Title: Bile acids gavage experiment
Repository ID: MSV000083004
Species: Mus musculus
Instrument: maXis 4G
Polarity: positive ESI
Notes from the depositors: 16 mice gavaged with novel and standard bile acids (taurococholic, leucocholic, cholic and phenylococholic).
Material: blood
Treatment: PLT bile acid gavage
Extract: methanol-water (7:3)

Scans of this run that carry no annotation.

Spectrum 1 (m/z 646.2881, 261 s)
86.1019 120
201.1253 55
229.1132 37
536.2306 67
537.2460 40
550.2200 47
552.2148 115
553.2366 98
554.2426 999
555.2438 346
555.7443 48
556.2493 138
557.2339 37
558.2385 41
562.2294 46
570.2408 71
571.2512 45
572.2543 330
573.2650 113
574.2478 39
596.2678 33
644.0052 120

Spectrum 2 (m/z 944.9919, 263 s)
104.1093 300
126.0265 410
161.0971 272
167.0764 276
202.1283 276
257.1568 276
260.1082 832
297.1999 288
300.1341 325
373.1862 268
462.2656 402
480.2708 386
554.2675 276
560.2625 999
562.2656 447
572.2561 321
574.2778 252
823.9109 304
829.2833 325
840.8785 292
933.1158 361
945.0056 573

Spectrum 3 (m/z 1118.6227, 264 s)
248.1211 111
260.1029 78
284.1398 89
425.2987 67
475.3011 70
476.2885 64
513.2443 63
531.1826 53
531.2532 999
532.2569 343
534.2841 49
560.2607 76
560.3875 89
588.3802 61
685.4278 65
694.3142 116
695.2961 75
695.3230 93
793.4005 58
871.5291 51
1058.5355 49
1118.6235 363

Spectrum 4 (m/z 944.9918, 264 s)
84.0853 278
104.0614 293
129.1057 322
175.1201 329
190.0585 304
201.1259 260
211.0910 286
227.1931 235
229.1204 278
260.1123 289
316.1747 275
428.2436 257
560.2607 449
560.3079 257
561.2645 260
602.3415 243
683.0319 253
716.2873 369
756.5585 253
799.7566 326
845.2089 351
944.9994 999

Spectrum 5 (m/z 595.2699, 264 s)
129.1071 34
174.0849 39
240.1377 36
552.2267 116
553.2261 46
554.2427 999
555.2471 329
556.2460 123
570.2324 110
571.2391 41
572.2518 302
573.2599 145
574.2514 46

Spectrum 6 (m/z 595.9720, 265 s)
120.0846 36
136.0779 32
202.0835 36
278.1218 32
552.2315 93
553.2302 60
554.2438 999
555.2468 241
556.2489 86
570.2372 113
571.2371 64
572.2532 280
573.2647 98
574.2560 37

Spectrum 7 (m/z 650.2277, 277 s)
129.1041 31
554.2448 999
555.2476 335
556.2418 114
557.2480 32
558.2317 39
560.2633 32
572.2536 107
573.2558 45

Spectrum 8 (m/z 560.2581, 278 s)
156.0820 9
240.1877 8
244.0249 13
319.2375 8
337.2496 29
506.1811 8
506.2289 32
507.2506 9
516.1754 28
524.2342 26
525.2419 17
534.2031 14
536.2367 9
540.2231 12
542.2571 12
552.2041 10
554.2421 102
555.2462 32
557.2424 33
558.0431 11
558.2361 75
560.2609 999

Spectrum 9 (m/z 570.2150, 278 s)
120.0841 65
373.2777 64
484.2590 78
500.2068 75
501.1391 69
506.2057 85
514.1750 106
516.1852 999
517.1984 295
518.1785 131
522.2349 75
526.2313 65
534.1984 476
535.2034 224
536.2269 127
552.2067 358
553.1986 105
553.2409 81
554.2434 521
555.2413 223
557.2667 68
570.2164 277

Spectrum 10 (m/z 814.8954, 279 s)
337.2454 67
373.1852 68
413.2633 73
462.2666 256
463.2680 82
480.2766 198
481.2852 56
498.2847 275
501.2208 54
516.2990 78
520.2699 125
521.2746 54
538.2801 999
539.2802 544
540.2780 70
554.2397 217
555.2474 114
560.2657 131
794.3798 60
802.8893 67
812.3955 57
814.8865 94

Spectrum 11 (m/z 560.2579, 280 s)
148.0071 17
242.0085 14
319.2383 14
337.2525 45
338.2589 13
506.2348 26
507.2417 20
516.1866 24
517.1877 11
518.2142 13
524.2407 32
525.2520 11
534.1965 16
536.2303 26
537.2356 17
544.2237 10
554.2440 114
555.2462 73
556.2451 22
557.2382 29
558.2333 57
560.2607 999

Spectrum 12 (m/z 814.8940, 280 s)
413.2745 60
462.2641 190
463.2666 56
480.2755 194
498.2869 102
499.2874 31
502.2459 33
516.2983 102
517.3072 50
520.2657 140
521.2686 86
538.2786 999
539.2814 370
540.2790 104
554.2470 129
560.2800 62
766.8552 31
775.8751 55
785.8642 47
811.8942 32
812.3807 32
814.8861 54

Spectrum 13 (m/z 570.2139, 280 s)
202.0782 50
253.1937 89
500.2270 61
514.1716 51
515.1844 107
516.1848 999
517.1874 260
518.2007 90
522.2396 81
523.2420 67
534.1960 390
535.1985 64
536.2064 67
538.2584 52
551.2021 56
552.2064 256
553.2144 79
554.2460 442
555.2559 57
556.2582 78
560.2653 60
570.2095 201

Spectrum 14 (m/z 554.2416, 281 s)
148.0057 32
337.2459 9
395.2532 7
413.2657 16
484.2459 27
485.2513 7
500.2147 31
501.2175 9
502.2599 16
516.1863 5
518.2231 38
519.2246 11
520.2686 13
536.2346 155
537.2363 43
538.2335 20
554.2441 999

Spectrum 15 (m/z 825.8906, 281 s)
136.0833 47
201.0731 44
462.2591 46
463.2607 74
480.2754 60
511.3288 44
520.2726 47
533.3217 46
538.2802 434
539.2769 72
554.2409 235
555.2332 57
560.2609 999
561.2719 214
562.2562 124
572.2604 49
814.8904 48
817.9167 51
822.8844 192
823.3788 283
823.8804 163
824.3842 94

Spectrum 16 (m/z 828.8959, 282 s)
205.1045 34
462.2522 46
480.2858 45
502.2555 34
538.2744 118
539.2838 57
554.2463 238
555.2451 81
560.2629 999
561.2590 290
562.2630 102
570.2181 61
582.2639 38
644.0213 38
674.7559 43
700.3435 40
734.1159 34
801.5087 40
803.8315 34
807.3778 36
825.6882 36
826.9047 37

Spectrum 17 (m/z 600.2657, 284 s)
136.0497 46
143.0935 54
167.1127 45
241.1488 51
384.0812 46
433.7742 76
518.7249 43
520.3109 50
543.2005 81
553.2411 62
554.2438 999
554.7535 95
555.2523 314
556.2410 94
563.2545 54
572.2488 121
574.2628 62

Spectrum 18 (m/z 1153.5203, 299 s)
113.0288 65
233.0805 232
235.1297 59
273.1227 62
561.2718 47
926.0539 51
944.0464 54
980.6110 50
1010.7922 46
1016.4019 66
1021.2791 49
1022.8262 46
1042.6414 53
1054.1447 54
1081.1827 53
1104.9194 67
1120.5431 90
1127.2877 59
1151.5214 52
1153.5197 999

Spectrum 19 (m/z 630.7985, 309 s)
120.0858 95
131.0302 61
131.0829 388
135.0066 69
159.0808 194
183.0673 65
187.1064 66
201.1186 64
215.1104 63
258.1475 169
270.1489 68
359.1911 66
458.2605 94
471.2534 94
530.7982 75
537.2721 101
538.2507 999
539.2538 130
542.9235 60
555.2381 94
556.2596 446
557.2604 67

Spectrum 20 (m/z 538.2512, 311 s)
126.0293 54
148.0067 632
149.0079 114
150.0027 48
164.0404 50
184.0748 114
205.0369 47
337.2543 50
350.1252 53
368.8887 87
395.2629 53
413.2619 117
466.2497 73
484.2532 72
485.2444 66
502.2267 218
503.2231 94
503.2582 66
520.2424 347
521.2363 109
536.2318 93
538.2479 999

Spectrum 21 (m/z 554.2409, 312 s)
110.0741 36
149.0067 34
196.1151 39
196.9516 40
308.1599 33
337.2437 36
388.8917 47
396.2559 35
399.3902 54
407.0351 41
415.7726 48
454.4725 45
463.9265 44
484.2384 49
492.3570 40
500.2218 61
518.2090 97
520.2650 60
536.2283 138
537.2390 40
538.2620 103
554.2471 999

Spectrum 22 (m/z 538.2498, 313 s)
148.0068 294
159.0569 46
219.0940 49
282.0416 46
286.8752 40
297.1219 53
359.2280 49
360.2376 60
396.2532 45
412.8279 39
413.2554 98
431.2547 42
484.2431 174
485.2489 70
502.2318 122
503.2303 55
504.2797 53
518.2295 58
520.2467 269
521.2358 87
522.2300 45
538.2496 999

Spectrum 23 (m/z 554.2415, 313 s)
84.0853 41
124.0842 47
141.1047 59
147.1203 45
150.0102 67
184.0797 72
273.1503 46
334.8281 43
370.8873 71
378.1198 42
378.2841 41
418.7547 48
458.2422 45
465.8203 54
518.2015 59
536.1705 69
536.2321 106
537.2200 55
538.2527 59
554.2448 999

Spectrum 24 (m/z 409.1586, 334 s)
124.9888 54
129.9764 55
131.9917 54
148.0834 62
156.0692 55
194.1188 57
241.8992 63
280.0065 67
289.1018 90
300.0871 49
316.8545 103
334.8504 59
339.2186 101
357.2523 50
370.8800 80
386.8950 100
407.2259 63
409.1607 999

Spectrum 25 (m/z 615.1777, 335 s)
181.0230 12
217.0916 12
340.0679 10
389.9332 12
436.9649 11
442.7854 11
469.2600 11
488.4343 12
556.1636 108
557.1475 13
558.1691 21
572.2630 15
615.1781 999

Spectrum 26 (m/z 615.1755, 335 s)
91.0661 10
123.1199 8
132.0537 8
230.1745 10
267.2009 8
325.1489 9
331.8777 9
339.9254 9
354.3244 10
367.0099 10
392.0810 9
426.2730 12
426.4254 11
446.8603 9
464.2665 9
476.8890 10
482.7624 9
494.2153 9
556.1652 100
557.1670 15
597.1639 11
615.1766 999

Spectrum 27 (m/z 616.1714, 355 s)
86.0990 50
123.0684 73
237.1034 55
304.8929 56
323.1948 52
337.2007 52
363.1834 52
373.1327 49
382.7974 54
400.3767 58
404.7912 71
425.7581 56
426.2471 47
441.2625 50
477.9020 63
498.1517 63
506.9796 57
518.1235 55
555.1551 66
557.1589 401
558.1604 117
616.1761 999

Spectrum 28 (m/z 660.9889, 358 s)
121.1015 41
135.0025 54
151.1503 52
220.0473 40
402.0081 40
471.0089 41
473.2596 66
487.3609 44
521.7080 47
551.3248 44
590.7145 45
616.1758 187
617.1815 999
618.1838 280
619.1857 88

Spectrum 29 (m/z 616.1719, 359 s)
311.2576 15
498.1490 29
555.1672 39
556.1699 17
557.1617 477
558.1628 125
559.1581 19
614.1771 73
616.1750 999

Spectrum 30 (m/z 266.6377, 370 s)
86.1015 129
104.1122 677
112.9947 216
125.0013 232
131.0038 333
136.9375 164
146.9971 83
149.0152 191
162.9475 165
167.0170 112
172.9538 212
183.8127 80
184.0723 999
185.0752 190
190.9666 556
198.9690 145
210.9699 93
216.9792 734
217.9841 98
222.0760 91
228.9853 129
246.9848 138
